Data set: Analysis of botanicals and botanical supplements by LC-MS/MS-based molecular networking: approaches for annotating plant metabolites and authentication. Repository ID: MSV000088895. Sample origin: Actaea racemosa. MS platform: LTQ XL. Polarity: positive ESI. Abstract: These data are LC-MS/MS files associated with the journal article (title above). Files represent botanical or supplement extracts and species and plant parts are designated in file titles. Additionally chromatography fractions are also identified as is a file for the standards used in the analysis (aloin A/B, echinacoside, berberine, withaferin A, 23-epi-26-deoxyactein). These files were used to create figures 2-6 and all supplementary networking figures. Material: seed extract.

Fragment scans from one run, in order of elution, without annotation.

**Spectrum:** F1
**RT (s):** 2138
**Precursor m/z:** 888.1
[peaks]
788.0   100
868.3   81
869.1   76
858.4   62
873.0   52
788.9   35
848.9   34
876.0   33
859.2   31
874.0   31
849.8   30
786.0   26
794.0   23
864.4   22
835.7   19
825.1   17
888.0   16
800.7   16
878.5   15
802.8   14
844.4   14
744.1   14
759.1   12
694.5   11
852.6   10
881.2   10
818.1   9
830.6   9

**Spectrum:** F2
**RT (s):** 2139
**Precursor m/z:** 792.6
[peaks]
724.7   100
676.6   55
666.7   42
674.6   35
734.6   30
664.6   14
732.8   11
778.1   10
558.7   9
548.7   5
608.7   5
550.8   5
560.8   4
672.7   4
722.4   3
606.7   3
556.7   3
490.9   2
692.0   2

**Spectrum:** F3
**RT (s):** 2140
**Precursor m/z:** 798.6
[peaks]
682.7   100
680.6   69
740.6   45
564.7   17
738.7   16
730.7   12
566.8   10
562.8   8
678.7   8
783.6   7
672.7   4
666.6   4
446.8   4
664.7   3
622.7   3
448.8   3
724.6   3
620.6   3
759.8   2
624.7   2
779.0   2

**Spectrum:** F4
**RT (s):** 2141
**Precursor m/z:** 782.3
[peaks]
666.7   100
664.6   62
724.5   36
548.8   14
722.7   13
550.8   8
662.8   7
546.8   7
728.6   7
606.7   5
432.9   5
711.5   5
726.8   4
608.8   4
767.5   2
736.1   2
762.9   2
430.7   2

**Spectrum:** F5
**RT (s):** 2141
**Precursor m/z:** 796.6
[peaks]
680.6   100
738.6   39
678.7   37
564.8   12
562.7   11
728.7   8
736.6   6
782.2   6
664.7   5
676.6   4
622.8   4
620.8   3
449.0   3
446.7   3
722.6   3
560.8   2
784.4   2
662.7   2

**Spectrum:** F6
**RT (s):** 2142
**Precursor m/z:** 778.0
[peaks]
662.6   100
724.7   76
720.7   30
660.7   17
722.7   17
546.9   16
763.4   14
766.4   11
719.5   8
765.4   7
604.8   6
544.6   6
777.8   5
430.9   4
718.6   4
701.6   4
749.2   3
710.1   3
428.9   3
703.3   3
708.3   3
754.3   3
738.2   3
758.9   3
748.6   3
751.3   3
697.7   2

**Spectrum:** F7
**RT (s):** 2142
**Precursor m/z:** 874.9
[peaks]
855.5   100
850.4   88
860.0   84
836.1   67
863.2   56
845.4   51
851.7   45
806.8   38
860.8   37
859.0   35
874.6   27
863.8   22
856.5   21
757.0   20
738.7   17
816.5   17
814.5   17
854.3   17
835.1   16
831.5   15
830.8   14
748.8   13
775.9   12
758.7   12
760.0   10
790.6   7
746.9   7
795.9   7

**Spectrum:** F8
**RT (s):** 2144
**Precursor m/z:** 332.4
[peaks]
212.2   100
118.9   73
240.3   25
214.3   21
117.0   7
136.0   2

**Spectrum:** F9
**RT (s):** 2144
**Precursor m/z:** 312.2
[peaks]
294.5   100
158.1   56
257.5   45
196.8   40
186.2   28
254.4   27
127.0   26
267.8   20
295.6   18
253.3   16
252.3   15
284.5   14
297.4   14
266.7   13
184.2   11
137.1   11
241.3   10
103.0   9
213.8   8
140.3   8
135.0   6
204.3   6
149.1   6
154.4   6
244.1   6
199.3   6
255.2   5
223.4   5

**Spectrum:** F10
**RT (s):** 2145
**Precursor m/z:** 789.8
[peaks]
789.7   100
774.6   10
766.7   7
757.5   6
721.6   5
775.5   5
777.5   5
750.2   4
772.7   4
731.2   4
778.2   4
702.9   4
734.0   3
715.4   3
227.4   3
744.0   3
743.0   3
732.0   3
713.6   3
764.1   2
771.8   2
751.3   2
255.4   2
776.5   2
761.6   2
711.6   2
674.3   2
741.5   2

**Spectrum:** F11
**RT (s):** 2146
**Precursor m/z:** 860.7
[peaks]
845.6   100
842.8   92
840.9   78
844.7   53
771.5   51
831.6   50
847.1   49
791.5   44
860.8   43
800.2   41
848.6   40
803.7   40
734.0   37
810.9   34
735.9   34
839.7   33
822.5   31
853.9   30
828.3   30
830.7   30
832.7   29
792.8   29
816.7   27
766.1   26
819.7   25
779.0   23
786.3   22
837.9   20

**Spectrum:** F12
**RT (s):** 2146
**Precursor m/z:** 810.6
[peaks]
793.0   100
765.5   74
784.3   69
753.2   46
732.5   39
611.2   38
776.2   38
794.0   33
701.7   31
757.5   31
783.1   29
795.7   29
788.1   27
780.0   27
525.5   27
762.8   26
766.5   26
312.6   24
773.3   22
673.3   22
769.3   20
767.6   20
716.5   19
721.9   18
598.4   17
545.8   17
585.8   16
801.4   16
